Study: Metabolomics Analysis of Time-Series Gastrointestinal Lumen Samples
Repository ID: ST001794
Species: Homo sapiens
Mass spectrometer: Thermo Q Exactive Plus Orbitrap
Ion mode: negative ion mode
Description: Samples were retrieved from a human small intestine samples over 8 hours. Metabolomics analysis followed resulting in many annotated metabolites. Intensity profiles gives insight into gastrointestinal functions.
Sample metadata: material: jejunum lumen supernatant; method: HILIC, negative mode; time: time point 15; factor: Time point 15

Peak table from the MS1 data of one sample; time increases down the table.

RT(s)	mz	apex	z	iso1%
68	291.086	9.2e4	-	-
68	297.242	9.0e4	-	-
68	340.211	8.7e4	-	-
68	289.001	4.2e5	1	10
68	388.096	1.6e5	-	-
68	372.101	1.4e5	-	-
68	95.023	9.8e4	-	-
68	73.969	8.2e4	-	-
69	287.835	3.9e5	-	-
69	158.899	3.5e5	-	-
69	357.108	1.7e5	1	23
69	155.905	1.6e5	-	-
69	416.091	1.5e5	1	21
69	229.860	1.3e5	-	-
69	327.097	1.3e5	-	-
69	106.039	1.1e5	-	-
69	200.880	1.1e5	-	-
69	159.895	1.0e5	-	-
69	182.873	9.1e4	-	-
69	399.037	7.3e4	1	23
69	253.143	7.2e4	-	-
69	144.044	4.5e5	1	9
70	261.006	6.0e5	1	10
70	465.302	5.5e5	1	31
70	274.986	3.2e5	1	10
70	92.024	1.1e5	-	-
70	262.986	7.8e4	-	-
70	242.996	2.4e5	-	-
70	162.981	1.4e5	-	-
70	118.991	1.2e5	-	-
70	277.996	9.5e4	-	-
70	246.007	4.7e5	1	6
70	155.070	3.2e5	-	-
70	287.022	3.0e5	1	13
70	331.048	2.9e5	1	14
70	171.101	2.8e5	1	11
70	155.872	2.7e5	-	-
70	311.222	2.7e5	1	20
70	303.017	2.3e5	-	-
70	299.022	1.9e5	-	-
70	199.060	1.6e5	-	-
70	305.032	1.6e5	-	-
70	168.040	1.6e5	-	-
70	157.870	1.5e5	-	-
70	230.012	1.3e5	-	-
70	341.032	1.2e5	1	13
70	237.039	1.0e5	-	-
70	427.032	8.6e4	-	-
70	121.911	8.1e4	-	-
70	297.043	7.3e4	-	-
70	227.996	7.2e4	1	24
71	115.919	6.1e5	-	-
71	293.175	4.6e5	1	20
71	190.964	3.8e5	-	-
71	333.027	8.1e4	-	-
71	495.058	7.8e4	-	-
71	135.043	4.2e5	-	-
71	374.991	8.7e4	-	-
71	79.258	7.9e4	-	-
72	373.022	6.0e5	1	16
72	385.022	1.3e5	1	15
72	338.069	1.0e5	-	-
72	65.013	2.6e5	-	-
72	245.011	2.2e5	1	12
72	84.007	2.1e5	-	-
72	283.108	1.8e5	-	-
72	202.016	1.7e5	-	-
72	85.003	1.1e5	-	-
72	140.984	9.1e4	-	-
72	197.044	7.2e4	-	-
72	211.096	3.7e5	1	14
72	325.037	3.6e5	1	13
72	364.996	2.3e5	1	15
72	275.022	1.8e5	1	9
72	107.023	1.4e5	-	-
72	153.867	1.0e5	-	-
73	113.023	2.6e5	-	-
73	270.170	2.2e5	1	17
73	213.014	1.5e5	-	-
73	195.065	1.2e5	-	-
73	242.175	8.4e4	1	14
73	331.012	1.6e5	1	15
73	127.013	1.2e5	-	-
73	375.240	1.1e5	-	-
73	239.996	8.5e4	-	-
73	277.071	4.7e5	1	16
73	313.237	1.5e5	1	22
73	92.926	8.3e4	-	-
73	197.806	7.7e4	-	-
74	112.984	4.1e5	-	-
74	209.084	2.7e5	-	-
74	357.027	1.7e5	1	14
74	267.159	1.1e5	-	-
74	230.996	8.4e4	-	-
74	263.022	8.1e4	-	-
74	274.986	2.3e5	-	-
74	167.070	2.1e5	1	8
74	242.996	1.7e5	-	-
74	369.027	1.3e5	1	18
74	313.037	7.3e4	-	-
